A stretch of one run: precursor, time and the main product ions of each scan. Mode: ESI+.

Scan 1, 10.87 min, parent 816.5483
181.997 : 36;
226.955 : 25;
327.219 : 13;
362.931 : 17;
464.226 : 18;
477.240 : 25;
478.224 : 17;
644.535 : 21;
759.490 : 19;
760.490 : 21;
813.714 : 14;
814.575 : 15;
814.683 : 20;
816.550 : 100

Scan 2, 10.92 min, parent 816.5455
181.994 : 71;
291.227 : 11;
455.253 : 17;
463.221 : 14;
477.230 : 9;
534.295 : 9;
643.522 : 17;
644.526 : 14;
657.539 : 10;
759.489 : 24;
760.491 : 18;
761.496 : 15;
814.591 : 9;
816.551 : 100

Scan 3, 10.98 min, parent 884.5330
181.995 : 33;
227.949 : 9;
277.151 : 10;
477.232 : 11;
494.567 : 9;
522.594 : 14;
609.272 : 12;
759.491 : 25;
816.545 : 100;
817.549 : 30;
818.549 : 24;
853.509 : 10;
882.617 : 17;
884.536 : 84

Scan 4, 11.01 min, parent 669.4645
226.951 : 6;
272.204 : 3;
362.923 : 4;
420.886 : 4;
430.912 : 4;
439.137 : 3;
531.037 : 3;
605.281 : 3;
640.439 : 5;
640.938 : 3;
658.483 : 3;
666.530 : 3;
667.620 : 3;
669.465 : 100

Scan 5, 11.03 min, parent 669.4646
158.958 : 2;
173.171 : 3;
226.950 : 6;
311.297 : 2;
430.929 : 3;
498.890 : 4;
543.379 : 3;
599.366 : 2;
600.878 : 3;
633.924 : 3;
640.450 : 2;
649.455 : 3;
667.468 : 3;
669.465 : 100

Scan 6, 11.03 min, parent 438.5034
179.911 : 3;
184.882 : 3;
186.890 : 3;
214.258 : 8;
237.115 : 3;
242.291 : 3;
254.316 : 4;
283.116 : 3;
329.031 : 3;
369.143 : 3;
371.159 : 8;
374.164 : 3;
434.383 : 5;
438.502 : 100

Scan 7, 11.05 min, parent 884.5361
181.997 : 41;
455.252 : 13;
535.293 : 14;
591.262 : 13;
609.280 : 11;
760.488 : 15;
772.581 : 12;
816.547 : 100;
817.553 : 42;
818.552 : 14;
819.549 : 12;
819.589 : 13;
881.564 : 11;
884.536 : 100

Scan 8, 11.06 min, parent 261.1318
45.916 : 7;
135.060 : 6;
149.073 : 7;
151.036 : 6;
178.988 : 7;
180.985 : 9;
190.982 : 9;
249.135 : 6;
258.272 : 7;
259.085 : 9;
259.119 : 7;
259.159 : 8;
259.279 : 7;
261.133 : 100

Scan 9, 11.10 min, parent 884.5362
181.995 : 21;
226.072 : 7;
226.956 : 26;
362.928 : 10;
494.568 : 11;
609.272 : 10;
759.494 : 16;
760.518 : 9;
816.549 : 80;
817.551 : 36;
818.552 : 9;
825.649 : 7;
881.750 : 8;
884.532 : 100

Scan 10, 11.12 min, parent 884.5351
181.997 : 35;
477.228 : 14;
531.237 : 16;
534.297 : 14;
591.255 : 24;
607.265 : 14;
609.273 : 20;
759.492 : 21;
816.548 : 98;
817.547 : 37;
818.551 : 13;
881.731 : 16;
882.570 : 13;
884.530 : 100

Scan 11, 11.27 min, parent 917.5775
158.964 : 33;
226.954 : 30;
551.261 : 100;
552.268 : 56;
553.274 : 28;
608.252 : 25;
639.286 : 46;
677.978 : 37;
741.940 : 25;
772.586 : 32;
789.988 : 67;
830.570 : 38;
915.768 : 27;
917.571 : 95

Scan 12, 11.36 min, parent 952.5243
158.967 : 26;
181.996 : 51;
226.954 : 15;
333.889 : 12;
442.177 : 12;
759.482 : 33;
816.541 : 100;
817.559 : 37;
818.553 : 15;
884.522 : 17;
885.539 : 15;
949.744 : 12;
950.647 : 13;
952.519 : 52

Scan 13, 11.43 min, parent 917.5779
551.264 : 100;
551.332 : 5;
552.271 : 46;
553.273 : 14;
565.971 : 7;
606.254 : 5;
607.251 : 10;
639.283 : 26;
640.286 : 13;
641.293 : 5;
789.989 : 10;
830.570 : 8;
831.569 : 9;
917.579 : 81

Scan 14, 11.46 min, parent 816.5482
181.995 : 71;
200.006 : 20;
226.953 : 19;
341.243 : 14;
362.925 : 9;
430.914 : 9;
455.251 : 16;
477.231 : 22;
534.303 : 13;
539.269 : 19;
759.491 : 24;
760.493 : 19;
813.687 : 15;
816.546 : 100

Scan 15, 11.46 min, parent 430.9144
116.912 : 5;
158.963 : 18;
202.905 : 6;
226.907 : 6;
226.951 : 100;
227.948 : 11;
311.339 : 8;
322.236 : 8;
371.252 : 5;
409.689 : 6;
428.216 : 6;
429.282 : 7;
429.314 : 31;
429.370 : 8

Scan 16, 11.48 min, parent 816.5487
181.994 : 42;
327.231 : 10;
341.238 : 8;
455.255 : 6;
463.221 : 8;
477.235 : 10;
538.255 : 9;
539.270 : 9;
540.267 : 6;
643.538 : 7;
759.486 : 26;
760.486 : 9;
813.704 : 7;
816.547 : 100

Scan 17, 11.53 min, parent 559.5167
210.994 : 9;
226.944 : 15;
312.928 : 7;
321.141 : 8;
330.847 : 10;
354.974 : 7;
362.213 : 10;
403.002 : 9;
421.866 : 9;
556.285 : 7;
557.172 : 12;
557.369 : 7;
557.820 : 9;
559.516 : 100

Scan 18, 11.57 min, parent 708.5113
226.951 : 10;
439.203 : 31;
440.219 : 11;
495.264 : 100;
496.266 : 28;
497.264 : 13;
551.328 : 76;
552.329 : 9;
607.380 : 35;
608.391 : 13;
663.453 : 82;
664.457 : 45;
687.467 : 10;
708.511 : 84

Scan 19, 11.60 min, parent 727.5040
685.435 : 100;
686.437 : 37;
687.441 : 11

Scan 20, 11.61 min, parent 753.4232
226.952 : 18;
237.109 : 7;
445.296 : 6;
446.904 : 8;
531.366 : 7;
603.530 : 10;
641.779 : 7;
685.432 : 100;
686.436 : 61;
687.454 : 8;
688.430 : 8;
750.516 : 9;
751.498 : 7;
753.418 : 22

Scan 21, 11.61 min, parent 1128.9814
226.950 : 13;
268.959 : 5;
294.939 : 6;
362.929 : 5;
466.534 : 100;
467.536 : 39;
468.542 : 6;
636.878 : 5;
656.207 : 5;
770.855 : 6;
816.550 : 6;
885.538 : 5;
1014.851 : 5;
1128.976 : 11

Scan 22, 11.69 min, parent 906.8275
158.961 : 13;
226.952 : 53;
294.945 : 14;
362.924 : 19;
430.910 : 11;
537.227 : 29;
581.211 : 39;
582.217 : 18;
587.260 : 13;
613.248 : 13;
631.251 : 100;
632.254 : 31;
633.255 : 17;
770.852 : 14

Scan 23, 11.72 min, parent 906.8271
158.963 : 15;
226.954 : 80;
362.929 : 19;
537.228 : 42;
555.237 : 18;
566.900 : 15;
581.215 : 58;
587.264 : 15;
613.241 : 25;
631.251 : 100;
632.256 : 60;
633.258 : 17;
702.852 : 14;
770.865 : 17

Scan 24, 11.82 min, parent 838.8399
104.929 : 9;
158.964 : 14;
195.004 : 17;
226.951 : 100;
227.956 : 15;
235.130 : 8;
293.242 : 8;
294.929 : 11;
362.923 : 36;
430.909 : 27;
566.886 : 69;
567.891 : 10;
634.871 : 10;
702.867 : 20

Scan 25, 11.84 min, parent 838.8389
158.964 : 28;
195.002 : 29;
226.951 : 100;
348.272 : 11;
362.926 : 28;
404.914 : 11;
430.915 : 31;
566.888 : 32;
567.880 : 12;
578.164 : 14;
634.875 : 12;
702.868 : 27;
703.858 : 14;
770.843 : 19

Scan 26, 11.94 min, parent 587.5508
181.998 : 6;
218.918 : 5;
226.949 : 5;
254.880 : 5;
289.069 : 5;
301.211 : 5;
447.904 : 8;
498.909 : 7;
553.878 : 5;
554.874 : 6;
556.786 : 5;
584.372 : 8;
585.553 : 15;
587.548 : 100

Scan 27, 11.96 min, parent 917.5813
202.972 : 29;
226.950 : 51;
227.954 : 40;
242.929 : 44;
362.925 : 52;
502.226 : 29;
529.317 : 27;
551.270 : 70;
552.272 : 100;
579.262 : 39;
639.266 : 33;
789.999 : 51;
914.761 : 30;
917.577 : 91

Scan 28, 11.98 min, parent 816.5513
124.940 : 8;
158.965 : 8;
181.995 : 43;
182.990 : 9;
197.885 : 9;
198.985 : 8;
226.953 : 10;
320.851 : 9;
455.260 : 15;
463.216 : 9;
477.238 : 19;
759.491 : 30;
760.492 : 9;
816.550 : 100

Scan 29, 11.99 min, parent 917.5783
158.965 : 45;
226.950 : 53;
362.923 : 43;
551.263 : 95;
552.266 : 69;
553.269 : 45;
607.253 : 55;
621.280 : 37;
640.282 : 40;
830.556 : 45;
913.829 : 36;
915.562 : 50;
915.768 : 60;
917.576 : 100

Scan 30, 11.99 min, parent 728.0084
226.953 : 8;
362.924 : 5;
420.893 : 4;
456.428 : 4;
564.863 : 4;
675.910 : 4;
685.434 : 100;
686.437 : 42;
686.515 : 6;
687.433 : 9;
725.633 : 8;
728.011 : 14

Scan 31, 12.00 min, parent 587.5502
158.970 : 2;
161.019 : 2;
169.897 : 2;
217.081 : 2;
226.954 : 4;
382.092 : 2;
385.186 : 2;
388.290 : 2;
514.258 : 2;
584.387 : 2;
585.378 : 2;
585.559 : 5;
585.884 : 2;
587.548 : 100

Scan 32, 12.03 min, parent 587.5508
226.951 : 3;
329.774 : 2;
385.174 : 3;
399.450 : 3;
486.945 : 2;
521.071 : 2;
544.319 : 2;
554.881 : 2;
558.416 : 2;
583.189 : 2;
584.890 : 2;
585.378 : 2;
585.558 : 4;
587.548 : 100

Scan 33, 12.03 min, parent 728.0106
158.967 : 7;
226.951 : 4;
227.960 : 5;
362.932 : 6;
460.873 : 5;
684.291 : 5;
685.433 : 100;
686.437 : 28;
687.435 : 6;
687.593 : 4;
725.648 : 9;
725.771 : 5;
726.140 : 4;
728.011 : 14

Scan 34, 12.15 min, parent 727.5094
226.951 : 9;
265.968 : 6;
300.894 : 6;
361.024 : 6;
389.330 : 6;
465.220 : 6;
620.849 : 6;
657.358 : 6;
685.434 : 100;
686.439 : 45;
687.437 : 9;
688.429 : 10;
725.490 : 6;
725.650 : 8

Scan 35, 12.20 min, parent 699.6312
158.964 : 35;
226.950 : 99;
294.935 : 11;
311.291 : 10;
362.927 : 36;
363.932 : 11;
430.915 : 100;
498.901 : 41;
566.893 : 24;
642.593 : 10;
696.647 : 11;
697.587 : 13;
697.643 : 13;
699.621 : 15

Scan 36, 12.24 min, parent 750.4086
124.054 : 5;
226.950 : 13;
522.595 : 5;
653.325 : 7;
685.432 : 7;
693.349 : 7;
709.377 : 100;
710.381 : 56;
711.381 : 39;
711.950 : 7;
712.379 : 19;
735.646 : 5;
746.841 : 14;
747.853 : 6

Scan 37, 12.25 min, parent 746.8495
173.019 : 7;
226.950 : 10;
430.915 : 8;
466.531 : 13;
474.940 : 10;
491.192 : 8;
694.397 : 8;
709.377 : 100;
710.383 : 46;
711.408 : 9;
717.207 : 8;
743.675 : 15;
744.659 : 7;
746.844 : 44

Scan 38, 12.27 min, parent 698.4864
118.969 : 9;
158.962 : 19;
203.188 : 9;
226.952 : 100;
362.925 : 28;
430.916 : 39;
441.240 : 9;
498.902 : 11;
557.900 : 9;
566.891 : 30;
566.980 : 9;
641.596 : 9;
696.661 : 14;
698.490 : 40

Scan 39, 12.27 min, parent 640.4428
123.043 : 11;
158.962 : 17;
226.953 : 31;
284.275 : 9;
362.935 : 9;
412.214 : 9;
432.915 : 10;
472.900 : 10;
504.003 : 11;
507.142 : 17;
552.269 : 13;
571.485 : 9;
605.902 : 11;
640.443 : 100

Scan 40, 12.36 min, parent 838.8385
158.968 : 13;
177.153 : 8;
195.010 : 8;
226.952 : 100;
227.957 : 11;
228.956 : 9;
362.925 : 21;
430.914 : 38;
498.901 : 13;
566.891 : 32;
634.870 : 12;
635.882 : 9;
702.865 : 28;
770.860 : 8

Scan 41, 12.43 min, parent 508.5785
199.100 : 8;
226.950 : 7;
256.275 : 11;
256.297 : 10;
266.278 : 7;
268.301 : 8;
294.939 : 7;
371.158 : 11;
437.183 : 13;
439.141 : 11;
440.153 : 7;
464.977 : 7;
493.539 : 7;
508.577 : 100

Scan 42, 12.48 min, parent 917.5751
226.952 : 97;
242.935 : 54;
258.894 : 31;
467.551 : 34;
618.563 : 37;
621.274 : 63;
623.242 : 41;
639.278 : 36;
789.993 : 35;
833.541 : 37;
838.836 : 41;
906.353 : 36;
915.988 : 32;
917.580 : 100

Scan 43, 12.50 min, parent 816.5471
181.998 : 65;
182.998 : 11;
198.973 : 31;
200.008 : 13;
226.950 : 16;
327.223 : 15;
455.250 : 11;
463.215 : 24;
477.236 : 17;
759.490 : 20;
760.495 : 20;
786.050 : 10;
814.553 : 9;
816.544 : 100

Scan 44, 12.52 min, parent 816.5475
158.964 : 14;
181.996 : 35;
198.975 : 26;
226.952 : 27;
327.225 : 15;
455.250 : 12;
477.229 : 28;
478.245 : 20;
643.518 : 15;
759.486 : 25;
760.487 : 14;
786.071 : 12;
813.674 : 13;
816.547 : 100

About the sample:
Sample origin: Cyanobacteria
Mass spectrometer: maXis
Study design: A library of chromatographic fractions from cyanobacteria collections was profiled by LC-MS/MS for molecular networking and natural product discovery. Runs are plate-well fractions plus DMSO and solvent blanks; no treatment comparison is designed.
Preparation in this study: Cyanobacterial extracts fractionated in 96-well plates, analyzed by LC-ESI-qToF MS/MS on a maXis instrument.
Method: LC-ESI-qToF MS/MS, maXis
Study: Cyanobacteria
